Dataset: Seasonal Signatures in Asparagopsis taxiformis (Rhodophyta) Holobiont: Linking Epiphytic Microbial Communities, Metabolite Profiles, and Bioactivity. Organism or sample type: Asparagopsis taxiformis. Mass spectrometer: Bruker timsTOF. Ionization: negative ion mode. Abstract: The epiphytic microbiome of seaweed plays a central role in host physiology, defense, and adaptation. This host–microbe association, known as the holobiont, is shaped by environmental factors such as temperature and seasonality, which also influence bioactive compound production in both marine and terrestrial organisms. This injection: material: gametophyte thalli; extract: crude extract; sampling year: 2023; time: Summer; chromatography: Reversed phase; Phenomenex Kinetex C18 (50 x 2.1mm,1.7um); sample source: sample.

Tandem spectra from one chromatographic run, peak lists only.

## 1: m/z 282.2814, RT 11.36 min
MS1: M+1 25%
	281.2456 | 100.0%

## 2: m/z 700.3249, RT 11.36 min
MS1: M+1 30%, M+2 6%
	641.5746 | 100.0%
	312.2901 | 48.3%
	642.5818 | 26.4%
	313.2948 | 13.5%
	126.9058 | 10.6%
	312.3147 | 9.9%
	560.2707 | 9.9%

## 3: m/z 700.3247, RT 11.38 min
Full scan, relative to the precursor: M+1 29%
	312.2921 | 100.0%
	641.5773 | 87.5%
	313.2919 | 34.7%
	642.5807 | 30.3%
	112.9849 | 13.1%
	476.2777 | 13.1%

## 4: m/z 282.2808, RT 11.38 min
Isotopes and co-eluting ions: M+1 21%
	281.2488 | 100.0%

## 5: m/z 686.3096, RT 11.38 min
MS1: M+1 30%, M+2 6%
	641.5751 | 100.0%
	642.5775 | 50.7%
	126.9049 | 32.9%
	643.5626 | 17.4%

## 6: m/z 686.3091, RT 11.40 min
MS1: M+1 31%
	641.5677 | 100.0%
	312.2900 | 44.3%
	642.5882 | 30.5%
	642.5718 | 21.3%

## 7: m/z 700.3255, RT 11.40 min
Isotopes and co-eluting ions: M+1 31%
	312.2943 | 100.0%
	641.5715 | 97.9%
	313.2946 | 36.3%
	642.5794 | 36.3%
	496.2828 | 35.9%
	476.2787 | 33.3%
	516.2853 | 19.0%
	264.9805 | 18.1%
	284.9984 | 16.9%
	405.0388 | 16.9%
	305.0041 | 16.5%
	264.9890 | 15.6%

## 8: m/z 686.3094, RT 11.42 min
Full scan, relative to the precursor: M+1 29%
	641.5835 | 100.0%
	391.0203 | 61.5%
	642.5824 | 58.6%
	312.2954 | 48.1%
	264.9811 | 38.5%

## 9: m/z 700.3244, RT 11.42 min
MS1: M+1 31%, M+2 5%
	641.5692 | 100.0%
	312.2910 | 68.8%
	642.5862 | 27.0%
	476.2758 | 21.9%
	496.2798 | 14.7%
	305.0046 | 14.4%
	313.2925 | 13.5%
	456.2664 | 12.0%

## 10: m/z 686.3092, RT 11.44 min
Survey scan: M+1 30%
	641.5743 | 100.0%
	312.2918 | 43.4%
	641.5984 | 28.7%

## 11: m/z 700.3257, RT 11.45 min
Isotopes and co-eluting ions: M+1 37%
	312.2910 | 100.0%
	641.5732 | 84.3%
	313.2924 | 21.3%
	516.2856 | 20.0%
	642.5733 | 17.1%
	496.2803 | 14.8%
	501.0939 | 14.1%

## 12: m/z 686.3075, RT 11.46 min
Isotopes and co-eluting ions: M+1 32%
	641.5762 | 100.0%
	312.2939 | 58.1%

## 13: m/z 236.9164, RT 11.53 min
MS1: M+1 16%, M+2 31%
	216.9110 | 100.0%

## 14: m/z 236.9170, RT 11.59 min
	216.9088 | 100.0%

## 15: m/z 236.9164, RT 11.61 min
	218.9047 | 100.0%

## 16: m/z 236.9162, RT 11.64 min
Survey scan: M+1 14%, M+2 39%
	216.9099 | 100.0%

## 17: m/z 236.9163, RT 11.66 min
	218.9049 | 100.0%

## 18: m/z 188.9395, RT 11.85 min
	126.9046 | 100.0%

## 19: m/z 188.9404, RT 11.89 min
	126.9050 | 100.0%

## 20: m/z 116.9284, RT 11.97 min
	116.9292 | 100.0%

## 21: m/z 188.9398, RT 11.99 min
	126.9055 | 100.0%

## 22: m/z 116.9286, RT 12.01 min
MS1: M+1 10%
	116.9285 | 100.0%
	100.9250 | 53.8%

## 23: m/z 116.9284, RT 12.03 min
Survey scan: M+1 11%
	116.9301 | 100.0%

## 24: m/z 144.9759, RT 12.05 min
	144.9594 | 100.0%

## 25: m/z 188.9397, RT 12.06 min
	126.9054 | 100.0%
	188.9395 | 14.4%

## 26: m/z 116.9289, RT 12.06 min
	100.9260 | 100.0%
	116.9298 | 87.8%

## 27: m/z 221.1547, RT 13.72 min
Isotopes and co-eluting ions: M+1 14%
	221.1546 | 100.0%
	116.9456 | 70.4%

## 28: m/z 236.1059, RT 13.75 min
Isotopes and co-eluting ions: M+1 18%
	116.9276 | 100.0%

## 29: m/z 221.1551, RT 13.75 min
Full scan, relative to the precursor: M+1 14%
	221.1522 | 100.0%
	136.9060 | 61.6%
	205.1248 | 47.7%

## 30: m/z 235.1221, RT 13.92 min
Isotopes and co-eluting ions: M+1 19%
	177.0911 | 100.0%
	178.0965 | 74.6%
	149.0973 | 55.2%
	218.0964 | 55.2%
